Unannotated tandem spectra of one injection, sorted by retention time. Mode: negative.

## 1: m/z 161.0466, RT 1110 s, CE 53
73.0298 78, 91.9930 100, 101.9299 79

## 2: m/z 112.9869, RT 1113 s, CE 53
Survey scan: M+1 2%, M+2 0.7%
68.9958 100, 112.9870 3

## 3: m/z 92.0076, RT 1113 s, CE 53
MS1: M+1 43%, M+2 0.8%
60.9927 98, 65.0408 98, 68.6566 100

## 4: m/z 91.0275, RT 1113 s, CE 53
55.2076 100, 55.2888 87, 85.4525 100

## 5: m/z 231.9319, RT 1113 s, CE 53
58.8090 28, 61.9883 94, 77.4495 30, 99.9268 100, 143.6352 34
182.2345 33

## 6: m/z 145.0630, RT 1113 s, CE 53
51.8222 72, 52.7732 85, 54.7355 100, 55.8130 85, 65.2138 90
67.2547 88, 73.2126 90, 145.0648 98

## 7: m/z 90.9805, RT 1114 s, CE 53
63.4571 94, 77.2937 100

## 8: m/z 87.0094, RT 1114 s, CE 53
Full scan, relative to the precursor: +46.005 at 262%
55.6147 74, 62.8862 100, 64.1406 81

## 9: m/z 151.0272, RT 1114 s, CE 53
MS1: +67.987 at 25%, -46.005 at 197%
52.8403 39, 59.7402 33, 76.3638 44, 89.3966 43, 108.0216 50
128.9975 53, 151.0270 100

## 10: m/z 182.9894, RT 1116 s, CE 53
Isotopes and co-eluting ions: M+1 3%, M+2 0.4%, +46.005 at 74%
68.9959 100, 112.9871 24

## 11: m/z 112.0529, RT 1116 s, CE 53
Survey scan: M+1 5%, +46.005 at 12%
53.9944 4, 66.0619 4, 91.9900 10, 112.0531 100

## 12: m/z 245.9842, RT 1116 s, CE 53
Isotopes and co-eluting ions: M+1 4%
51.2259 1, 57.5296 2, 61.9884 100, 65.2607 2, 71.1766 2
89.4167 2, 91.9900 2, 104.3734 2, 183.4588 2

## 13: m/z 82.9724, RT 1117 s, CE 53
54.2836 80, 59.2696 81, 61.8118 79, 65.0446 95, 66.3431 100
68.3730 79

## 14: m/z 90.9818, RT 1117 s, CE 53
60.6786 100

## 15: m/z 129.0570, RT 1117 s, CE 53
72.7742 16, 74.8169 15, 84.9438 100, 89.6323 16, 91.9932 14
94.1106 14, 100.7589 13

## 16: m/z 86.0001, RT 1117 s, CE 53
65.2613 27, 67.6411 28, 71.1088 35, 86.0003 100

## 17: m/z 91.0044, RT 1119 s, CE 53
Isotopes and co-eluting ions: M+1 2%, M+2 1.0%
50.8138 85, 52.6419 84, 58.1308 84, 58.2777 100, 58.6114 92
66.8938 89, 88.1821 87

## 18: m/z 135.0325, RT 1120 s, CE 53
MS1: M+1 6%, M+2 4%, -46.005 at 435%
56.9760 5, 65.0145 37, 66.0097 12, 89.0251 17, 92.0262 100
135.0327 53

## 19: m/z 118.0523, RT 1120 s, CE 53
50.9808 43, 68.0780 39, 69.9605 39, 72.0095 71, 74.0252 100

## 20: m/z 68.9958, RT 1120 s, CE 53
55.0894 93, 58.5513 97, 66.1970 100

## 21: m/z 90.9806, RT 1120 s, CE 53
52.3458 75, 53.7254 74, 55.9141 81, 57.5528 87, 69.9741 100
71.5336 75, 78.3009 87

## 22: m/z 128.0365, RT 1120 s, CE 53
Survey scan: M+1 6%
53.7657 3, 61.9883 100, 67.7315 4, 88.0414 5, 110.1887 4

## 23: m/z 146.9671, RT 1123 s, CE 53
61.9883 100

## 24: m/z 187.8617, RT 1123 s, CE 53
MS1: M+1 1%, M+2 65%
61.9884 100, 83.9447 1, 88.0813 1, 91.9921 4, 102.9231 1
124.1254 2, 141.8694 62, 159.8800 48, 187.8629 6

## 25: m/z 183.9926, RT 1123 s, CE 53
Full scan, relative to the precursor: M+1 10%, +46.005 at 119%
55.0122 9, 57.9756 28, 68.9959 100, 69.9992 63, 90.1085 12
113.9901 26, 130.9466 10, 133.9500 10

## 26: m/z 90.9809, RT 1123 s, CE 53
61.7709 78, 63.5070 84, 68.0589 98, 68.7276 100, 75.2721 93
89.0762 93

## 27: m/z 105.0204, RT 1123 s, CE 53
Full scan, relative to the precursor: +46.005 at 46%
59.0138 100, 86.0864 8, 91.9910 12, 98.9961 9

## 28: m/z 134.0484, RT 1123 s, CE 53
56.0476 12, 57.9958 14, 88.9541 15, 91.9889 15, 92.0264 29
107.0377 28, 134.0484 100

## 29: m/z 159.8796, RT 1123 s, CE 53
60.9998 16, 61.9884 100, 119.1402 17, 134.9226 16, 141.8694 60
159.8800 39

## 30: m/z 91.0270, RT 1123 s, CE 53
57.0933 75, 61.0472 71, 67.2533 75, 75.3291 74, 75.4983 82
77.4767 100

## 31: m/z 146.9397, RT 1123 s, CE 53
61.9883 100

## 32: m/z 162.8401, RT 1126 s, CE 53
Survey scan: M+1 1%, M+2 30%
61.9885 17, 91.9910 8, 143.9854 5, 148.1463 4, 162.8404 100

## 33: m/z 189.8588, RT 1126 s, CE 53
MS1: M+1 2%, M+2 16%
61.9883 100, 66.0591 2, 91.9904 2, 102.9256 2, 143.8664 59
161.1523 2, 161.8769 40, 164.0611 2, 189.8592 5

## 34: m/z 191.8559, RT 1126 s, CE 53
50.0037 7, 61.9883 100, 95.9704 9, 101.9613 9, 145.8637 40
163.8738 31, 180.0103 9

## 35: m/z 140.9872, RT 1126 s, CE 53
55.3473 67, 56.4546 73, 57.0795 65, 76.9157 88, 81.4984 93
93.0517 100, 100.7081 78

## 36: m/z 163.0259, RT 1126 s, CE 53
55.9908 36, 61.9884 100, 71.0935 50

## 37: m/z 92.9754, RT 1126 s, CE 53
77.4342 100, 88.6131 90

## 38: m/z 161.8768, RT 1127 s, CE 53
52.8866 39, 83.1977 55, 91.6084 54, 143.8666 100, 157.3904 51
161.8772 63

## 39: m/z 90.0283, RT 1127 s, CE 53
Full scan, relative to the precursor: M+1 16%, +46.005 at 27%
57.9984 100, 70.4374 100

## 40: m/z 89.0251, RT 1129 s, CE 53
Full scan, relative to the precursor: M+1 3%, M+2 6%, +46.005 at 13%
53.7904 2, 58.1452 2, 71.0139 4, 71.2522 2, 72.7842 2
89.0251 100

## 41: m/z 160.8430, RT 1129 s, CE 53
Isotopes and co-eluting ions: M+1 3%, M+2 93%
91.9907 5, 127.1673 5, 141.0318 5, 160.8434 100

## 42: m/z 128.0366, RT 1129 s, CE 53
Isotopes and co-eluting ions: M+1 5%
51.6501 9, 53.2897 8, 57.5037 8, 66.2107 8, 66.7144 8
67.9588 7, 78.7955 8, 90.8028 8, 94.4161 9, 128.0367 100

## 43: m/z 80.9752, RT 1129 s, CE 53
53.7773 89, 62.4012 100, 78.2017 100

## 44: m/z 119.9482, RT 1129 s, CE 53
61.9884 100, 72.9094 5, 91.9926 7, 103.1393 6

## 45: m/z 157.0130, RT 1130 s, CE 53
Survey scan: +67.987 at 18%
74.0084 34, 79.9539 31, 89.0251 100, 91.9891 46

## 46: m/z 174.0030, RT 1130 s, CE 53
51.1358 8, 60.0685 11, 61.9884 100

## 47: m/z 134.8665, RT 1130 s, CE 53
55.9434 6, 65.0144 42, 66.0099 19, 89.0251 29, 91.9908 10
92.0262 100, 134.8667 62

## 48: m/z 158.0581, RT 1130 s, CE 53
54.7170 14, 61.9882 100, 62.8700 13, 66.3434 13, 71.6526 12
80.4916 15, 112.0531 35, 125.7999 16, 145.6930 19, 150.0329 17

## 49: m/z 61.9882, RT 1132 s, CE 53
61.9883 100

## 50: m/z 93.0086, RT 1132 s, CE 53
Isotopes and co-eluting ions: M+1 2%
58.8631 94, 64.2705 87, 65.1672 100, 65.7228 82, 74.7452 96
82.1007 91

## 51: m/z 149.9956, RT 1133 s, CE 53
54.5266 81, 64.9250 75, 72.7366 85, 82.4585 93, 90.5040 85
91.9890 85, 96.4531 90, 100.7375 100, 144.6384 95

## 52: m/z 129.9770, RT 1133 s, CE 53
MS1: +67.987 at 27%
55.8347 3, 61.9883 100, 78.3764 3, 83.2884 3, 91.9891 4
95.3104 3

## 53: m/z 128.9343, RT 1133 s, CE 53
84.9437 100, 91.9910 19, 106.0484 16

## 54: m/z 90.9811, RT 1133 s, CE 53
59.8206 98, 61.4151 87, 62.2281 97, 88.6940 100

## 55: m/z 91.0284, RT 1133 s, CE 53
68.7756 84, 72.9930 98, 81.0447 92, 84.5005 100

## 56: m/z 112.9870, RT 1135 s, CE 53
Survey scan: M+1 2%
68.9959 100, 91.8318 1, 112.9871 4

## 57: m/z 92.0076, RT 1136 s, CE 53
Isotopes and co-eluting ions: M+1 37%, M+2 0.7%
50.2393 68, 53.2321 74, 73.7602 100, 89.2657 81

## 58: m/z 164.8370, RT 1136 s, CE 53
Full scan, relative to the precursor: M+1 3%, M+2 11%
78.9598 42, 96.9613 17, 131.0602 12, 164.8376 100

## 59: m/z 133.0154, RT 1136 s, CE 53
68.9962 94, 71.0144 56, 111.1286 24, 115.0055 100, 133.0159 49

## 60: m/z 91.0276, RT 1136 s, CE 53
58.0380 79, 83.1767 92, 85.0905 100

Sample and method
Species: Mus musculus
Mass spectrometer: Thermo Q Exactive Orbitrap
Study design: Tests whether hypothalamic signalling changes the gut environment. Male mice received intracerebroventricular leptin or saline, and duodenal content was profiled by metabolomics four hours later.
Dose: 3 µg per mouse
Treatment: intracerebroventricular leptin
Material: duodenum intestinal content
Time: 4 h after injection
Sample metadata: sample source: Intestinal content
Data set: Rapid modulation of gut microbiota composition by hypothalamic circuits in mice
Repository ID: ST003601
